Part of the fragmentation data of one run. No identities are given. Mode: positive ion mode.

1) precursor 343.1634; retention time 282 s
data = [(241.0972, 100), (255.1131, 99), (226.0715, 44), (240.0856, 40), (213.1032, 31), (283.1053, 31), (227.1128, 30), (227.0745, 26), (229.0945, 17), (242.1024, 15), (256.1129, 12), (268.0910, 11), (212.0929, 10), (210.0953, 10)]

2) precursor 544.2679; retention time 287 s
data = [(544.2664, 100), (538.2446, 11), (126.0206, 7), (526.2607, 6), (542.2567, 6), (488.2848, 5), (339.2601, 5), (242.0087, 5), (148.0044, 5), (518.1931, 5), (107.0868, 5), (157.1045, 4), (321.2579, 4), (502.2320, 4)]

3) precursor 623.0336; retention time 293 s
data = [(540.0073, 100), (623.0329, 97), (477.9886, 42), (558.0172, 32), (475.9924, 27), (455.9883, 24), (393.9675, 23), (413.9777, 19), (415.9742, 16), (541.0063, 12), (331.9531, 12), (351.9594, 10), (457.9833, 9), (289.9447, 8)]

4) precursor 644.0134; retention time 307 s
data = [(471.3079, 100), (395.2926, 38), (413.3034, 25), (396.2970, 17), (522.2458, 11), (472.3096, 9), (414.3127, 9), (523.2230, 6), (644.0132, 6), (185.1308, 6), (502.1977, 5), (213.1667, 5), (573.2840, 5), (395.2115, 5)]

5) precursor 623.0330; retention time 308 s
data = [(623.0303, 100), (540.0055, 95), (477.9918, 35), (558.0148, 35), (393.9712, 24), (475.9918, 23), (395.2923, 23), (455.9860, 20), (415.9699, 15), (413.9747, 15), (331.9504, 13), (541.0091, 12), (413.3023, 10), (351.9607, 10)]

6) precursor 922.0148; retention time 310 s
data = [(922.0121, 100), (473.3146, 20), (474.3263, 4), (463.2904, 4), (497.2703, 3), (462.2784, 3), (355.2675, 2), (184.0710, 2), (676.5657, 2), (487.2685, 2), (789.9886, 2), (399.3187, 2), (479.2697, 2), (235.1020, 2)]

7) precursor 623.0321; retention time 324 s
data = [(540.0063, 100), (623.0319, 99), (477.9901, 40), (558.0147, 35), (393.9702, 23), (475.9955, 19), (455.9862, 18), (413.9757, 16), (415.9735, 13), (541.0002, 10), (331.9547, 10), (351.9593, 10), (457.9816, 8), (291.9370, 7)]

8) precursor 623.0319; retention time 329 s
data = [(623.0320, 100), (540.0080, 99), (477.9885, 36), (558.0175, 31), (475.9937, 23), (455.9870, 23), (393.9705, 20), (415.9734, 14), (413.9737, 13), (541.0100, 12), (331.9502, 11), (351.9602, 10), (289.9425, 5), (329.9634, 5)]

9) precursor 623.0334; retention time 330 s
data = [(623.0323, 100), (540.0043, 93), (477.9878, 41), (558.0165, 34), (393.9680, 26), (475.9954, 23), (413.9782, 18), (455.9886, 17), (415.9701, 16), (331.9522, 12), (541.0079, 11), (351.9597, 9), (289.9425, 7), (353.9535, 6)]

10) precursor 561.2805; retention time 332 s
data = [(142.9374, 100), (561.2747, 67), (528.2987, 14), (441.3229, 10), (148.0017, 8), (144.9449, 5), (239.1696, 5), (201.1660, 5), (189.1201, 5), (506.3028, 5), (220.9380, 5), (464.2519, 5), (257.2224, 5), (365.2807, 4)]

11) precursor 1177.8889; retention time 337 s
data = [(357.2762, 100), (358.2817, 28), (375.2876, 13), (359.2827, 4), (376.2927, 3), (339.2663, 3)]

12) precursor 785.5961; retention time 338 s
data = [(357.2740, 100), (184.0726, 83), (358.2835, 19), (339.2746, 10), (357.1974, 10), (445.3232, 9), (135.1214, 8), (275.1861, 8), (783.4528, 8), (229.1980, 8), (189.1590, 7), (161.1261, 7), (116.0557, 6), (221.1645, 6)]

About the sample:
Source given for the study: animalia
Mass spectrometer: maXis
Preparation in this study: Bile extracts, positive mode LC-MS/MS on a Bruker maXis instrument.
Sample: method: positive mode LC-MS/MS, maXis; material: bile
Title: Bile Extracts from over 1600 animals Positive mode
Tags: Bile Acids, Animals, Bile Salts
